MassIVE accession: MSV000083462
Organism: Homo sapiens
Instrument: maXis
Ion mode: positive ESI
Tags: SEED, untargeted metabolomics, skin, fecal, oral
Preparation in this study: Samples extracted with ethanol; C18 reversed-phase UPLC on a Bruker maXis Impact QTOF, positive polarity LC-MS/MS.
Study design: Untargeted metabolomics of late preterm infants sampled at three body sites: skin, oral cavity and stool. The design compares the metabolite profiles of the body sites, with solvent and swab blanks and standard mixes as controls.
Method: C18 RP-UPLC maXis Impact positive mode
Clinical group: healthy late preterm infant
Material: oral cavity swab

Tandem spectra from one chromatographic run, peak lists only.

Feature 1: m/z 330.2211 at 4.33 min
105.031 0.255, 125.057 0.203, 127.109 0.065, 149.057 1.000, 150.061 0.060, 163.110 0.074, 181.119 0.069, 191.103 0.071, 209.114 0.477, 210.116 0.044, 277.176 0.053, 295.184 0.051

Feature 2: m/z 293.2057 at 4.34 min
93.068 0.104, 95.085 0.131, 97.063 0.287, 105.031 0.136, 105.067 0.092, 107.048 0.096, 107.083 0.173, 109.061 0.077, 113.059 0.082, 119.083 0.170, 121.063 0.190, 121.099 0.225, 123.078 0.130, 125.057 1.000, 127.109 0.282, 131.047 0.146, 131.084 0.087, 132.056 0.174, 133.098 0.097, 135.077 0.091, 135.114 0.265, 145.098 0.159, 147.115 0.115, 149.058 0.086, 149.094 0.303, 163.110 0.362, 181.120 0.118, 191.101 0.280, 197.009 0.130, 199.073 0.149, 209.113 0.496, 211.072 0.277, 215.019 0.109, 237.086 0.086, 253.119 0.141, 291.206 0.156

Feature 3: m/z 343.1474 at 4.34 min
95.084 0.044, 105.032 1.000, 105.069 0.052, 106.035 0.068, 107.084 0.064, 109.097 0.045, 119.084 0.051, 123.078 0.067, 127.109 0.060, 131.082 0.076, 133.097 0.063, 135.078 0.054, 139.074 0.052, 139.110 0.044, 145.097 0.040, 147.114 0.045, 149.092 0.099, 153.089 0.044, 155.104 0.052, 163.072 0.924, 163.107 0.065, 164.076 0.107, 165.087 0.047, 165.123 0.048, 275.194 0.043

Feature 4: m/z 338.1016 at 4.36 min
81.069 0.052, 93.068 0.069, 105.031 0.093, 105.068 0.065, 121.099 0.074, 123.079 0.080, 133.064 0.067, 133.099 0.052, 135.079 0.133, 137.059 0.119, 145.098 0.064, 147.114 0.053, 149.058 0.117, 149.094 0.065, 153.088 0.078, 161.092 0.081, 163.070 0.057, 167.067 0.181, 173.127 0.051, 178.997 0.069, 179.065 0.069, 193.094 0.077, 193.116 0.063, 201.123 0.069, 207.139 0.054, 215.019 0.080, 239.169 0.159, 247.080 0.083, 285.071 0.066, 289.094 0.061, 291.191 0.051, 318.236 0.056, 320.214 0.101, 335.176 0.530, 336.179 1.000, 338.100 0.196

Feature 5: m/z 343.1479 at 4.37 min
95.084 0.062, 105.032 1.000, 106.035 0.076, 107.084 0.085, 117.067 0.048, 119.082 0.072, 121.063 0.053, 121.099 0.047, 123.078 0.091, 125.095 0.067, 131.082 0.043, 135.078 0.066, 137.094 0.043, 139.074 0.047, 149.093 0.108, 153.090 0.043, 155.102 0.041, 163.072 0.920, 163.108 0.055, 164.076 0.046, 165.087 0.041, 191.101 0.041, 273.097 0.050

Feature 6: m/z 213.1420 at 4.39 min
77.038 0.068, 93.068 0.057, 95.047 0.103, 105.032 1.000, 106.035 0.083, 107.083 0.057, 149.056 0.453, 150.060 0.052

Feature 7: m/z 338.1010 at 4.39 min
83.050 0.127, 95.047 0.163, 95.085 0.201, 105.034 0.199, 107.087 0.158, 109.064 0.187, 121.063 0.141, 123.075 0.185, 125.095 0.194, 127.109 0.205, 135.078 0.191, 149.057 0.384, 149.093 0.281, 151.071 0.140, 154.119 0.140, 167.068 0.586, 175.109 0.213, 193.097 0.187, 205.114 0.132, 206.157 0.125, 215.017 0.436, 230.063 0.125, 237.073 0.136, 243.083 0.207, 255.086 0.168, 261.185 0.132, 273.095 0.715, 274.102 0.143, 275.161 0.136, 291.107 0.763, 292.111 0.227, 309.103 0.129, 335.174 0.528, 336.148 0.182, 336.179 1.000, 338.099 0.619

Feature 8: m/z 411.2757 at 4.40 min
95.047 0.143, 95.085 0.122, 99.041 0.078, 105.067 0.082, 107.084 0.125, 109.065 0.121, 109.100 0.203, 119.081 0.071, 121.097 0.081, 125.094 0.107, 131.083 0.246, 135.079 0.130, 137.093 0.097, 139.109 0.071, 149.056 0.106, 149.093 0.436, 153.087 0.088, 155.104 0.075, 161.090 0.083, 163.074 0.083, 173.114 0.083, 183.096 0.076, 193.130 0.302, 194.126 0.071, 205.117 0.085, 209.114 0.108, 211.141 1.000, 212.139 0.080, 215.016 0.078, 231.096 0.135, 245.135 0.143, 291.114 0.338, 292.120 0.091, 351.134 0.464, 409.209 0.313, 409.250 0.395

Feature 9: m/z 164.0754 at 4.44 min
77.038 0.201, 95.047 0.299, 105.033 1.000, 106.037 0.068

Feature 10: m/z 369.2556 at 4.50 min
81.069 0.157, 91.053 0.110, 93.068 0.143, 95.082 0.345, 105.068 0.228, 107.083 0.258, 109.061 0.110, 109.099 0.263, 111.079 0.147, 119.085 0.200, 121.101 0.141, 123.076 0.113, 125.094 0.148, 131.083 0.107, 133.099 0.206, 135.114 0.125, 137.093 0.184, 147.114 0.211, 151.110 0.322, 155.104 0.157, 159.116 0.113, 163.108 0.209, 165.124 0.324, 171.114 0.124, 173.114 0.138, 211.140 0.153, 229.139 0.372, 231.208 0.104, 249.218 0.107, 259.198 0.154, 277.210 0.666, 278.215 0.109, 287.113 0.108, 349.192 0.107, 367.161 0.129, 367.201 1.000

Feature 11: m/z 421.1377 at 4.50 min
81.068 0.044, 95.083 0.056, 97.099 0.059, 107.083 0.050, 109.100 0.124, 111.080 0.031, 119.084 0.032, 121.099 0.062, 125.093 0.077, 131.083 0.034, 133.100 0.041, 135.078 0.040, 135.113 0.036, 137.095 0.028, 139.107 0.035, 149.130 0.056, 151.110 0.029, 155.104 0.104, 159.114 0.044, 163.111 0.033, 173.114 0.084, 177.122 0.037, 180.987 0.030, 189.108 0.040, 195.137 0.051, 213.110 0.036, 227.124 0.060, 229.139 0.178, 247.080 0.028, 269.169 0.099, 277.213 0.063, 287.111 0.041, 335.180 0.033, 369.192 0.029, 419.232 0.273, 421.138 1.000

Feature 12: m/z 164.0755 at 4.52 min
77.038 0.220, 95.048 0.330, 105.033 1.000, 106.036 0.082

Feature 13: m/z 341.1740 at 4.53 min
95.047 0.047, 95.082 0.044, 105.031 0.941, 106.035 0.063, 107.083 0.053, 109.099 0.114, 111.078 0.044, 117.068 0.043, 121.061 0.043, 130.999 0.055, 147.078 0.046, 149.008 0.134, 149.093 0.046, 150.982 0.061, 152.057 0.063, 161.062 0.047, 163.072 1.000, 164.074 0.083, 167.021 0.059, 177.087 0.044, 191.012 0.048, 197.008 0.043, 209.020 0.084, 213.112 0.056, 215.018 0.090, 247.082 0.072, 253.012 0.128, 258.096 0.048, 313.086 0.053

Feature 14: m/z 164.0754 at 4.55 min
77.038 0.212, 95.047 0.297, 105.033 1.000, 106.036 0.075

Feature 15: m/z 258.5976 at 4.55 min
95.047 0.049, 105.031 1.000, 106.035 0.098, 160.987 0.101, 163.072 0.366, 164.075 0.049, 178.998 0.224, 197.008 0.382, 211.024 0.046, 215.018 0.659, 216.023 0.058, 233.028 0.044

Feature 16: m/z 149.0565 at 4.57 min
77.038 0.192, 95.047 0.318, 105.032 1.000, 106.035 0.076, 149.056 0.116

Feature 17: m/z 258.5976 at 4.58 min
95.048 0.060, 105.031 1.000, 106.034 0.069, 160.988 0.068, 163.072 0.277, 164.076 0.083, 178.998 0.115, 197.009 0.268, 215.018 0.531, 216.021 0.047

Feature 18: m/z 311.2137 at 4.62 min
81.068 0.092, 91.052 0.066, 93.068 0.080, 95.084 0.092, 97.100 0.052, 105.031 0.692, 105.067 0.084, 107.085 0.154, 109.063 0.106, 109.099 0.052, 121.100 0.067, 123.079 0.101, 125.093 0.132, 131.083 0.117, 133.099 0.096, 135.079 0.090, 139.109 0.051, 143.082 0.063, 145.098 0.094, 149.056 1.000, 149.093 0.084, 150.981 0.069, 151.071 0.050, 151.109 0.050, 161.092 0.076, 163.070 0.058, 163.107 0.070, 165.088 0.093, 165.125 0.052, 168.992 0.053, 177.089 0.059, 178.998 0.092, 189.108 0.050, 197.007 0.125, 215.018 0.264, 309.196 0.276

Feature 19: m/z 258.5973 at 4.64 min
105.032 0.891, 106.035 0.097, 160.988 0.151, 163.072 0.300, 178.998 0.336, 191.055 0.045, 197.008 0.610, 198.011 0.043, 215.018 1.000, 216.022 0.081, 233.029 0.058

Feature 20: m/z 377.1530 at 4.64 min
105.031 0.285, 145.066 0.121, 149.056 0.047, 154.072 0.052, 160.988 0.089, 163.071 0.044, 178.998 0.234, 191.056 0.110, 197.008 0.494, 197.079 0.260, 206.084 0.141, 209.064 0.134, 215.018 0.846, 216.022 0.060, 233.030 0.057, 255.048 0.055, 258.096 1.000, 259.099 0.053, 277.069 0.111, 295.079 0.541, 296.083 0.070, 313.088 0.375, 314.091 0.045, 319.042 0.045, 375.167 0.040

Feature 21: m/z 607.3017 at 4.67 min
109.099 0.072, 125.094 0.122, 133.098 0.082, 139.107 0.081, 147.113 0.071, 151.108 0.240, 155.104 0.072, 161.130 0.100, 163.107 0.073, 171.100 0.106, 179.140 0.101, 189.108 0.122, 195.133 0.080, 249.216 0.061, 259.200 0.102, 261.105 0.188, 267.149 0.087, 277.211 0.813, 278.214 0.139, 287.108 0.081, 293.209 0.063, 295.219 0.446, 296.223 0.096, 337.100 0.067, 353.220 0.208, 365.128 0.241, 366.130 0.295, 367.133 0.125, 367.204 0.124, 369.185 0.361, 370.192 0.061, 387.196 1.000, 388.200 0.211, 489.345 0.070, 605.302 0.085, 607.301 0.145

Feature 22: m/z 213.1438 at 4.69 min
67.053 0.094, 77.039 0.120, 79.053 0.283, 81.069 0.439, 83.047 0.069, 83.084 0.061, 91.052 0.258, 93.067 0.268, 95.047 0.204, 95.084 0.176, 97.063 0.089, 105.032 1.000, 105.067 0.169, 106.036 0.077, 107.083 0.267, 117.068 0.075, 119.056 0.052, 119.084 0.066, 121.099 0.056, 131.083 0.172, 133.097 0.135, 149.056 0.414, 149.130 0.092, 150.060 0.044, 159.113 0.061

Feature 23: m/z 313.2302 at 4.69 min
79.053 0.073, 81.069 0.127, 83.047 0.041, 83.085 0.061, 91.053 0.059, 93.068 0.113, 95.047 0.047, 95.084 0.092, 105.031 0.427, 105.068 0.077, 107.083 0.110, 109.099 0.140, 119.084 0.089, 121.099 0.083, 123.079 0.045, 123.114 0.049, 125.094 0.042, 133.098 0.123, 135.114 0.066, 145.098 0.043, 147.114 0.122, 149.057 1.000, 149.093 0.042, 149.129 0.103, 150.060 0.053, 151.108 0.083, 155.103 0.074, 159.114 0.045, 165.124 0.093, 173.114 0.080, 195.134 0.050, 277.210 0.076

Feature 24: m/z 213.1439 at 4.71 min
67.053 0.053, 77.037 0.137, 79.053 0.163, 81.068 0.189, 91.052 0.156, 93.067 0.155, 95.047 0.176, 95.084 0.067, 97.064 0.047, 105.032 1.000, 105.068 0.064, 106.037 0.067, 107.084 0.141, 131.083 0.059, 133.098 0.053, 149.056 0.476

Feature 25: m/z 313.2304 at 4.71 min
81.069 0.040, 93.068 0.042, 95.084 0.059, 105.032 0.388, 109.099 0.112, 119.083 0.064, 121.099 0.044, 133.098 0.058, 147.112 0.050, 149.057 1.000, 150.060 0.066, 155.102 0.060, 165.125 0.043, 173.113 0.078

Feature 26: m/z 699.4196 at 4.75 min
247.078 0.097, 351.182 0.063, 351.205 0.088, 353.223 0.217, 354.225 0.052, 367.172 0.161, 367.199 0.115, 368.183 0.045, 369.186 1.000, 370.189 0.306, 371.196 0.077, 373.177 0.048, 385.185 0.138, 387.197 0.770, 388.197 0.207, 389.206 0.064, 403.189 0.050, 697.401 0.058, 699.422 0.117

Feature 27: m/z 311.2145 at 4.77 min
79.054 0.047, 81.069 0.080, 83.083 0.045, 91.052 0.058, 93.069 0.101, 95.047 0.054, 95.083 0.097, 97.099 0.049, 99.045 0.046, 105.031 0.540, 105.068 0.096, 107.083 0.117, 109.098 0.087, 111.078 0.064, 119.083 0.097, 121.099 0.067, 123.078 0.125, 125.092 0.075, 131.079 0.053, 133.099 0.093, 135.115 0.043, 137.092 0.064, 143.072 0.071, 143.081 0.074, 145.097 0.075, 147.112 0.060, 149.056 1.000, 149.092 0.091, 149.130 0.067, 159.113 0.045, 161.092 0.043, 161.132 0.047, 163.109 0.045, 165.086 0.083, 165.125 0.047, 309.196 0.169

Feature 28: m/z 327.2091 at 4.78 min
81.070 0.066, 83.084 0.065, 93.068 0.123, 95.082 0.112, 97.061 0.088, 97.100 0.075, 99.043 0.202, 105.032 0.224, 105.069 0.077, 107.083 0.114, 109.099 0.099, 111.079 0.075, 119.085 0.135, 121.098 0.110, 123.077 0.177, 125.094 0.225, 131.083 0.130, 133.098 0.125, 135.077 0.084, 137.094 0.134, 141.087 0.151, 143.067 0.274, 145.099 0.065, 147.078 0.057, 147.114 0.069, 149.057 1.000, 149.094 0.092, 150.060 0.120, 151.107 0.073, 167.103 0.071, 171.100 0.072, 193.118 0.082, 215.019 0.103, 229.069 0.067, 291.192 0.112, 325.190 0.058

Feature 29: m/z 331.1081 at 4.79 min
95.084 0.059, 105.031 0.268, 123.077 0.057, 141.088 0.053, 149.057 1.000, 150.059 0.091, 331.108 0.110

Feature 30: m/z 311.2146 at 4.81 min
79.054 0.069, 81.070 0.076, 91.052 0.068, 93.068 0.068, 95.047 0.070, 95.084 0.085, 99.044 0.055, 105.032 0.434, 105.066 0.061, 107.083 0.131, 109.099 0.090, 111.041 0.045, 119.084 0.040, 121.097 0.100, 123.079 0.090, 125.093 0.098, 131.083 0.054, 133.098 0.055, 137.093 0.085, 139.109 0.059, 145.099 0.065, 147.114 0.057, 149.056 1.000, 149.093 0.078, 151.109 0.070, 161.092 0.045, 163.109 0.045, 165.090 0.075, 173.127 0.052, 193.116 0.041, 215.020 0.059, 227.053 0.073, 245.064 0.115, 263.073 0.067, 309.197 0.173

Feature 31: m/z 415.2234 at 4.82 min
81.068 0.086, 83.084 0.091, 85.064 0.096, 91.052 0.089, 95.046 0.138, 95.083 0.102, 97.099 0.512, 105.030 0.085, 105.068 0.075, 107.083 0.291, 109.100 0.085, 111.077 0.086, 121.099 0.089, 125.093 1.000, 133.095 0.140, 135.078 0.099, 137.093 0.120, 139.107 0.107, 145.099 0.075, 147.113 0.100, 149.056 0.102, 153.088 0.167, 157.100 0.073, 165.086 0.101, 171.099 0.389, 175.105 0.115, 189.107 0.460, 215.020 0.083, 227.123 0.245, 229.071 0.147, 233.070 0.074, 245.065 0.110, 261.103 0.222, 333.193 0.081, 397.211 0.087, 415.223 0.323

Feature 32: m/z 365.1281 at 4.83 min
81.069 0.138, 95.049 0.077, 95.084 0.101, 105.029 0.100, 107.083 0.127, 109.101 0.085, 119.085 0.151, 121.061 0.091, 121.099 0.086, 123.079 0.112, 123.114 0.063, 125.093 0.067, 131.084 0.141, 133.097 0.084, 137.093 0.077, 145.096 0.111, 149.057 0.099, 149.091 0.096, 151.109 0.219, 159.079 0.060, 159.113 0.124, 163.109 0.101, 167.102 0.075, 177.122 0.068, 179.000 0.068, 193.086 0.061, 215.020 0.126, 229.071 0.078, 243.090 0.070, 247.074 0.069, 261.098 0.060, 273.180 0.143, 275.188 0.100, 363.168 0.193, 363.209 0.181, 365.127 1.000

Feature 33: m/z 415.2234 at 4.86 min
83.084 0.162, 93.068 0.069, 95.048 0.053, 97.099 0.694, 105.068 0.074, 107.083 0.296, 111.079 0.074, 119.084 0.055, 121.099 0.089, 125.093 1.000, 126.096 0.083, 131.085 0.055, 133.096 0.074, 135.079 0.198, 137.094 0.092, 143.104 0.133, 149.057 0.055, 153.088 0.241, 155.103 0.091, 171.097 0.340, 175.109 0.118, 181.119 0.068, 189.108 0.622, 193.116 0.076, 227.123 0.594, 228.124 0.058, 235.128 0.061, 245.063 0.070, 245.136 0.054, 261.104 0.099, 263.077 0.077, 277.208 0.128, 301.097 0.061, 397.216 0.095, 413.224 0.059, 415.225 0.360

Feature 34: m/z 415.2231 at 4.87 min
81.067 0.055, 83.084 0.230, 93.068 0.074, 97.099 0.607, 105.068 0.041, 107.084 0.222, 121.099 0.059, 123.077 0.062, 125.094 1.000, 126.097 0.088, 131.082 0.048, 135.078 0.093, 143.103 0.094, 153.087 0.089, 171.098 0.320, 172.102 0.047, 175.109 0.046, 189.108 0.421, 227.122 0.498, 228.126 0.048, 235.126 0.046, 245.066 0.047, 245.132 0.045, 261.104 0.045, 397.212 0.051, 415.222 0.250

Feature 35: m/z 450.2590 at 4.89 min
83.086 0.044, 97.098 0.148, 107.084 0.078, 125.093 0.493, 139.108 0.051, 153.093 0.055, 161.094 0.046, 171.099 0.177, 189.108 0.416, 213.109 0.045, 227.123 1.000, 228.126 0.135, 245.066 0.057, 245.133 0.540, 246.135 0.079, 397.211 0.153, 398.215 0.051, 415.220 0.287, 416.229 0.068, 433.247 0.046, 447.230 0.095, 448.234 0.052, 448.261 0.066

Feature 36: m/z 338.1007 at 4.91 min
81.069 0.258, 93.070 0.224, 95.085 0.262, 97.100 0.190, 105.032 0.412, 107.044 0.188, 109.100 0.292, 119.084 0.416, 121.101 0.267, 125.094 0.242, 131.082 0.183, 133.097 0.430, 135.080 0.213, 137.093 0.190, 139.118 0.240, 145.062 0.188, 149.092 0.446, 149.127 0.179, 151.109 0.206, 153.087 0.367, 163.071 0.280, 163.108 0.262, 197.010 0.174, 199.148 0.195, 207.098 0.206, 211.090 0.242, 215.015 0.260, 217.074 0.172, 229.067 0.190, 338.102 1.000

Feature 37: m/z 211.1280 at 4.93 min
77.037 0.076, 79.054 0.069, 81.032 0.068, 81.068 0.076, 83.048 0.071, 91.053 0.113, 93.068 0.080, 95.048 0.128, 105.032 1.000, 105.066 0.082, 106.036 0.095, 107.085 0.050, 119.084 0.044, 131.082 0.047, 149.057 0.447, 150.060 0.041

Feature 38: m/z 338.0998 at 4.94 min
83.050 0.193, 91.051 0.237, 93.068 0.272, 95.083 0.247, 105.069 0.203, 107.043 0.250, 107.083 0.389, 109.062 0.254, 109.097 0.369, 111.078 0.293, 123.077 0.208, 131.081 0.215, 133.096 0.298, 135.079 0.423, 141.088 0.208, 147.116 0.266, 149.092 0.223, 151.105 0.230, 157.099 0.242, 161.091 0.230, 163.080 0.237, 207.094 0.257, 211.056 0.274, 221.070 0.218, 229.068 0.499, 229.138 0.257, 231.083 0.215, 247.079 0.864, 259.161 0.213, 285.095 0.452, 287.112 0.347, 318.236 0.406, 333.171 0.401, 336.179 0.465, 336.246 0.245, 338.102 1.000

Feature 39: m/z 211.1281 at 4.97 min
77.038 0.109, 79.054 0.072, 81.033 0.105, 81.069 0.098, 83.048 0.052, 91.052 0.138, 93.070 0.062, 95.047 0.151, 105.031 1.000, 105.067 0.117, 106.035 0.074, 131.083 0.050, 133.099 0.053, 149.056 0.566, 150.059 0.043

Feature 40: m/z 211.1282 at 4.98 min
77.038 0.071, 79.053 0.150, 81.032 0.170, 81.068 0.159, 83.048 0.175, 91.052 0.147, 93.068 0.067, 95.048 0.195, 95.083 0.107, 105.032 1.000, 105.068 0.198, 106.038 0.072, 109.063 0.052, 119.082 0.083, 121.100 0.058, 128.062 0.040, 129.067 0.074, 131.083 0.045, 147.115 0.046, 149.057 0.534, 150.061 0.057
